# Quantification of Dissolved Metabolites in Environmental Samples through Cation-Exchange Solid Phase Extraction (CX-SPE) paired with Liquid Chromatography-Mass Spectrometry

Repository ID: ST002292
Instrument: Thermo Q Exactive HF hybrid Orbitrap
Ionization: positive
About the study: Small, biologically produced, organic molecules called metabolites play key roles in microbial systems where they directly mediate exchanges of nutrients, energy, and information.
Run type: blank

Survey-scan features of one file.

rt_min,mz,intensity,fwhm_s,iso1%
10.47,153.102,2.0e4,12,-
10.47,246.134,1.9e4,78,-
10.47,127.106,1.9e4,5,-
10.47,335.158,1.8e4,13,-
10.47,204.125,1.8e4,8,-
10.50,106.053,4.8e4,10,-
10.50,273.054,1.9e4,8,-
10.50,336.326,1.9e4,158,-
10.50,135.056,1.6e4,19,-
10.52,380.174,2.0e4,8,-
10.52,316.015,1.7e4,9,-
10.52,368.601,1.7e4,6,-
10.52,118.117,1.6e4,4,-
10.54,161.092,4.2e4,15,-
10.54,210.076,2.8e4,13,-
10.54,133.063,2.7e4,9,-
10.54,576.194,1.9e4,11,-
10.55,298.176,2.0e4,26,-
10.55,316.189,2.0e4,35,-
10.55,210.059,1.9e4,17,-
10.57,106.053,4.6e4,4,-
10.57,385.099,4.5e4,11,-
10.57,97.065,1.8e4,22,-
10.57,181.097,1.7e4,79,-
10.58,353.043,6.2e4,10,-
10.58,152.029,5.7e4,12,-
10.58,141.955,5.6e4,8,-
10.58,564.131,2.8e4,9,-
10.58,129.041,2.7e4,11,-
10.58,195.113,2.1e4,25,-
10.58,171.074,1.6e4,10,-
10.58,138.055,1.6e4,10,-
10.60,174.011,1.0e5,11,-
10.60,163.937,2.4e4,9,-
10.60,448.693,1.6e4,11,-
10.62,106.053,4.5e4,7,-
10.62,189.087,3.3e4,15,-
10.62,247.140,2.8e4,15,-
10.62,175.108,1.9e4,40,-
10.62,251.223,1.8e4,17,-
10.62,183.124,1.8e4,6,-
10.63,105.045,9.2e4,144,-
10.63,133.063,2.8e4,9,-
10.63,223.038,2.3e4,7,-
10.63,164.093,1.7e4,5,-
10.65,447.692,8.5e4,70,-
10.65,88.096,2.6e4,6,-
10.65,112.095,2.4e4,6,-
10.65,137.071,1.8e4,14,-
10.65,204.124,1.8e4,14,-
10.65,244.118,1.8e4,9,-
10.65,180.113,1.7e4,46,-
10.66,109.102,2.2e4,39,-
10.66,108.081,2.2e4,30,-
10.66,166.087,1.8e4,39,-
10.66,178.986,1.8e4,32,-
10.68,112.040,2.3e4,103,-
10.68,128.071,1.7e4,46,-
10.69,252.145,6.6e4,100,-
10.69,130.098,5.7e4,9,-
10.69,118.069,1.7e4,15,-
10.69,110.080,1.6e4,14,-
10.74,314.018,4.4e4,164,-
10.74,139.076,1.9e4,39,-
10.74,722.510,1.9e4,26,-
10.76,351.992,1.8e4,24,-
10.78,242.223,1.7e4,33,-
10.79,130.098,1.0e5,4,-
10.79,114.103,9.4e4,6,-
10.79,102.067,9.0e4,8,-
10.79,99.092,8.3e4,7,-
10.79,154.098,7.4e4,8,-
10.79,117.066,6.7e4,7,-
10.79,142.098,6.2e4,13,-
10.79,153.114,5.8e4,4,-
10.79,128.118,5.6e4,4,-
10.79,169.109,5.0e4,10,-
10.79,116.082,4.8e4,4,-
10.79,137.082,4.6e4,4,-
10.79,144.113,4.1e4,8,-
10.79,156.113,4.0e4,4,-
10.79,184.108,3.5e4,11,-
10.79,99.067,3.2e4,11,-
10.79,155.093,3.1e4,11,-
10.79,181.109,3.0e4,12,-
10.79,100.051,2.6e4,12,-
10.79,123.067,2.6e4,22,-
10.79,98.080,2.5e4,10,-
10.79,175.098,2.4e4,15,-
10.79,167.129,2.4e4,9,-
10.79,141.077,2.4e4,6,-
10.79,172.108,2.4e4,19,-
10.79,74.080,2.3e4,15,-
10.79,185.140,2.3e4,47,-
10.79,277.200,2.2e4,173,-
10.79,182.129,2.1e4,21,-
10.79,164.093,2.1e4,10,-
10.79,178.108,2.1e4,13,-
10.79,154.134,2.0e4,9,-
10.79,193.109,1.9e4,18,-
10.79,515.988,1.9e4,21,-
10.79,88.088,1.8e4,9,-
10.79,137.071,1.7e4,39,-
10.79,158.097,1.6e4,13,-
10.81,133.063,2.4e4,15,-
10.81,228.007,1.6e4,10,-
10.83,106.053,4.7e4,11,-
10.83,448.194,4.2e4,36,-
10.83,224.100,2.0e4,161,-
10.84,319.055,1.9e4,37,-
10.84,207.124,1.7e4,20,-
10.84,398.000,1.6e4,30,-
10.87,340.042,1.9e4,56,-
10.89,316.015,2.1e4,25,-
10.89,266.173,1.6e4,77,-
10.90,124.040,2.5e4,41,-
10.90,430.024,2.4e4,115,-
10.92,133.063,2.6e4,26,-
10.92,155.082,1.7e4,39,-
10.96,88.076,1.8e5,5,-
10.97,90.056,1.3e5,11,-
10.99,281.150,1.6e4,17,-
11.00,146.081,1.9e4,10,-
11.02,241.030,2.0e4,9,-
11.02,233.125,1.7e4,13,-
11.05,411.261,1.6e4,20,-
11.07,61.042,1.8e4,13,-
11.08,428.969,3.1e4,15,-
11.08,195.113,1.6e4,25,-
11.10,501.111,8.5e4,14,23
11.10,106.053,4.7e4,18,-
11.10,469.996,4.6e4,14,-
11.10,559.164,3.1e4,16,-
11.10,640.057,2.7e4,14,-
11.12,466.991,1.6e4,68,-
11.13,196.061,3.0e4,16,-
11.13,139.098,2.6e4,24,-
11.15,450.951,3.8e4,15,-
11.15,156.113,2.5e4,6,-
11.15,116.082,2.5e4,4,-
11.15,130.061,1.8e4,61,-
11.15,142.061,1.6e4,20,-
11.15,127.050,1.6e4,54,-
11.17,102.067,7.7e4,5,-
11.17,153.114,4.0e4,5,-
11.17,100.051,2.4e4,38,-
11.17,183.124,2.3e4,11,-
11.17,167.129,1.6e4,11,-
11.18,134.081,1.9e4,20,-
11.20,432.238,2.0e4,227,-
11.21,275.278,1.7e4,136,-
11.25,130.098,8.1e4,4,-
11.25,114.103,7.0e4,5,-
11.25,154.098,6.0e4,15,-
11.25,169.109,4.3e4,8,-
11.25,155.093,3.7e4,10,-
11.25,128.119,3.3e4,13,-
11.25,99.067,3.1e4,13,-
11.25,181.109,2.9e4,19,-
11.25,144.113,2.7e4,36,-
11.25,112.095,2.6e4,12,-
11.25,185.140,2.6e4,39,-
11.25,184.108,2.5e4,13,-
11.25,159.113,2.3e4,68,-
11.25,158.093,2.3e4,9,-
11.25,179.093,1.9e4,12,-
11.25,141.077,1.8e4,14,-
11.25,193.109,1.7e4,18,-
11.26,144.077,7.1e4,11,-
11.26,132.077,2.5e4,18,-
11.26,486.085,2.0e4,6,-
11.26,148.097,1.9e4,92,-
11.26,108.056,1.8e4,78,-
11.26,147.077,1.7e4,39,-
11.28,274.996,5.8e4,9,-
11.28,316.023,2.1e4,9,-
11.29,296.978,2.2e4,11,-
11.31,177.114,1.8e4,16,-
11.31,169.097,1.8e4,33,-
11.31,121.076,1.7e4,27,-
11.36,106.053,4.4e4,65,-
11.36,118.069,1.7e4,19,-
11.37,411.261,1.7e4,33,-
11.39,140.034,3.0e4,105,-
11.39,126.078,2.3e4,74,-
11.42,316.189,1.9e4,20,-
11.42,353.207,1.8e4,51,-
11.47,164.107,1.8e4,606,-
11.47,454.979,1.6e4,17,-
11.49,133.064,2.3e4,18,-
11.50,608.108,3.2e4,17,-
11.50,587.750,1.8e4,29,-
11.52,397.020,1.5e5,18,14
11.52,352.059,5.8e4,17,-
11.52,419.001,5.0e4,19,-
11.52,564.144,3.0e4,19,-
11.52,586.126,2.6e4,18,-
11.52,140.057,2.3e4,133,-
11.54,412.993,1.6e4,14,-
11.55,157.134,2.4e4,99,-
